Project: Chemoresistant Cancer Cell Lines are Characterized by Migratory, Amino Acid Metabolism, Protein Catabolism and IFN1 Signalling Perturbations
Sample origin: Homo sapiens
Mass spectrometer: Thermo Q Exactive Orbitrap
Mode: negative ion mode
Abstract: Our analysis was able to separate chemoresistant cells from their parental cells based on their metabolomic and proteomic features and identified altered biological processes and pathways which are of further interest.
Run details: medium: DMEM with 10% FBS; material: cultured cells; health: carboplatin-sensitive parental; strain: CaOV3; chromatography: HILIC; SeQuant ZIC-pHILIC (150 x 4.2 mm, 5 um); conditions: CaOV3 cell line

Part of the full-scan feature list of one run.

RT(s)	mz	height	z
436	637.1300	2.2e6	1
436	227.1030	1.8e6	-
436	272.0168	1.4e6	2
436	200.1653	9.2e5	-
436	266.4780	8.1e5	-
436	238.1081	6.4e5	-
436	1099.9833	6.4e5	-
436	364.3253	6.0e5	-
437	514.6714	9.1e5	-
437	438.0539	6.5e5	-
437	1033.0668	6.1e5	-
438	125.0353	2.5e6	-
438	557.0895	1.1e6	-
438	576.9455	8.9e5	-
438	549.4883	6.4e5	2
438	603.9567	6.4e5	-
439	302.9776	1.5e6	-
439	267.4775	7.8e5	-
439	252.0871	7.5e5	-
439	521.0224	7.5e5	-
440	298.1554	2.1e6	1
440	1096.9871	1.8e6	1
440	547.9899	1.6e6	2
440	1094.9856	1.5e6	1
440	125.0239	1.3e6	-
440	167.5306	1.0e6	-
440	546.4864	9.1e5	-
440	364.6578	8.2e5	-
440	242.0123	8.0e5	-
440	605.9578	7.1e5	-
440	302.1141	6.6e5	-
440	473.0292	6.5e5	-
441	517.0244	4.8e6	-
441	229.1335	2.1e6	-
441	364.9922	1.2e6	3
441	543.0430	1.0e6	-
441	189.0678	9.2e5	-
441	378.1297	7.5e5	-
442	470.0266	3.2e6	1
442	271.0177	2.0e6	-
442	301.9788	1.5e6	-
442	909.2277	1.5e6	1
442	546.9885	1.3e6	2
442	604.9642	1.1e6	-
442	204.9610	7.1e5	-
442	490.0865	5.9e5	-
442	806.2191	5.8e5	1
443	258.5114	3.2e6	2
443	476.0923	7.4e5	-
443	1035.0651	6.1e5	-
443	524.9890	6.1e5	1
444	424.0913	2.6e6	1
444	342.1451	1.1e6	-
444	226.5147	6.6e5	-
444	1093.9813	6.1e5	-
444	303.9768	5.8e5	-
444	548.9891	9.9e5	-
445	580.1084	8.7e5	1
447	124.9911	1.4e6	-
448	657.3161	3.9e6	1
448	883.4855	8.2e5	1
450	196.8664	4.6e6	1
450	285.7989	2.6e6	-
450	283.8008	1.7e6	-
450	374.7312	1.0e6	-
450	578.9455	9.7e5	-
450	383.7318	9.3e5	-
450	577.3269	7.1e5	1
450	218.8277	6.6e5	-
450	344.1012	5.9e5	-
451	301.7668	2.7e6	-
451	390.6993	9.8e5	-
451	307.7606	8.2e5	-
451	376.7296	6.8e5	-
451	372.7333	6.2e5	-
452	392.6973	1.9e6	-
452	394.6952	1.5e6	-
452	287.7971	1.2e6	-
453	303.7648	4.3e6	1
453	483.6279	8.9e5	-
453	481.6298	7.4e5	-
454	147.0660	4.2e6	1
454	281.0994	1.6e6	1
454	494.5917	1.1e6	-
454	820.5688	6.7e5	-
454	583.5237	6.3e5	-
454	208.8839	6.3e5	-
454	157.9914	9.4e5	-
454	138.0558	9.1e5	-
454	581.5262	8.4e5	-
455	137.0354	1.3e6	-
456	565.5580	1.2e6	-
456	210.8820	6.4e5	-
457	563.5599	1.7e6	-
457	267.0903	1.6e6	1
457	219.8476	1.2e6	-
458	474.6275	4.6e6	-
458	492.5936	2.0e6	-
458	561.5618	1.3e6	-
458	217.8498	9.8e5	-
458	221.8453	6.3e5	-
459	490.5955	1.4e6	-
459	133.0416	9.5e5	-
460	248.0228	1.4e6	-
460	308.7803	8.4e5	-
463	85.0293	6.6e5	-
464	94.9804	1.3e6	-
464	310.7781	5.9e5	-
465	318.7235	9.9e5	-
465	570.2118	6.7e5	-
466	403.6607	5.0e6	-
466	401.6628	4.5e6	-
466	345.1258	3.7e6	1
466	405.6586	2.7e6	-
466	399.6651	2.0e6	-
466	144.0299	1.9e6	-
466	337.1400	1.4e6	1
466	138.8599	9.5e5	-
466	478.6234	8.9e5	-
466	281.0876	8.2e5	-
466	520.1746	8.1e5	-
467	176.0561	1.5e6	-
467	256.9987	7.2e5	-
467	249.9969	6.6e5	-
467	220.1078	6.6e5	-
468	265.9646	2.4e6	1
468	247.9987	1.3e6	-
468	344.1291	9.2e5	-
469	613.3878	2.6e6	1
469	461.2125	7.3e5	-
469	122.0609	7.3e5	-
469	168.0511	6.9e5	-
470	255.0883	4.1e6	-
470	675.3882	1.1e6	1
470	388.1798	1.0e6	-
470	248.9970	9.1e5	-
470	399.2129	9.1e5	1
471	204.0332	1.4e6	-
471	487.3047	8.9e5	1
471	582.2475	6.5e5	-
472	160.0976	2.4e6	1
472	248.1499	1.1e6	-
473	186.1496	3.8e6	-
473	204.0874	1.7e6	-
473	515.3267	9.4e5	-
473	523.2864	8.2e5	1
473	256.0916	6.3e5	-
474	87.0448	4.4e6	-
475	178.0465	7.3e5	-
476	514.3244	3.1e6	-
476	100.0402	6.5e5	-
479	479.1958	4.2e6	1
479	470.6314	1.8e6	-
479	133.9915	1.7e6	-
479	407.6561	9.0e5	-
480	203.0017	3.2e6	1
483	655.3373	7.9e5	1
484	89.0242	2.2e6	-
485	472.6295	4.7e6	-
485	103.0398	3.4e6	-
485	476.6255	2.9e6	-
485	252.0873	2.5e6	1
485	164.0351	1.3e6	-
485	389.6907	1.3e6	-
485	386.6973	6.6e5	-
486	125.0353	6.9e5	-
486	162.0227	6.5e5	-
486	238.7561	5.7e5	-
488	98.9335	8.5e5	-
490	154.0143	2.0e6	1
490	192.0334	7.7e5	-
491	203.5578	8.0e5	-
493	587.2005	1.4e6	-
493	408.1226	9.3e5	-
494	236.7586	3.2e6	-
494	585.2032	1.2e6	-
494	211.0608	1.0e6	-
494	300.7581	7.9e5	-
494	295.7679	9.3e5	-
495	589.1986	7.0e5	-
496	212.7999	1.1e6	-
497	186.0404	1.5e6	-
497	216.7951	9.1e5	-
498	297.7656	6.2e5	-
499	188.0349	1.1e6	-
500	96.9354	1.7e6	-
500	206.8357	6.5e5	-
501	218.0671	2.3e6	-
501	161.0452	1.5e6	-
501	208.9180	7.8e5	-
504	118.8967	1.4e6	-
504	210.9157	6.2e5	-
504	214.7976	1.6e6	-
509	291.0982	1.4e6	-
511	249.0623	7.4e5	-
511	181.0173	7.2e5	-
512	218.5629	1.3e6	-
512	303.1091	5.9e5	-
513	316.0011	2.3e6	1
513	511.2496	1.5e6	-
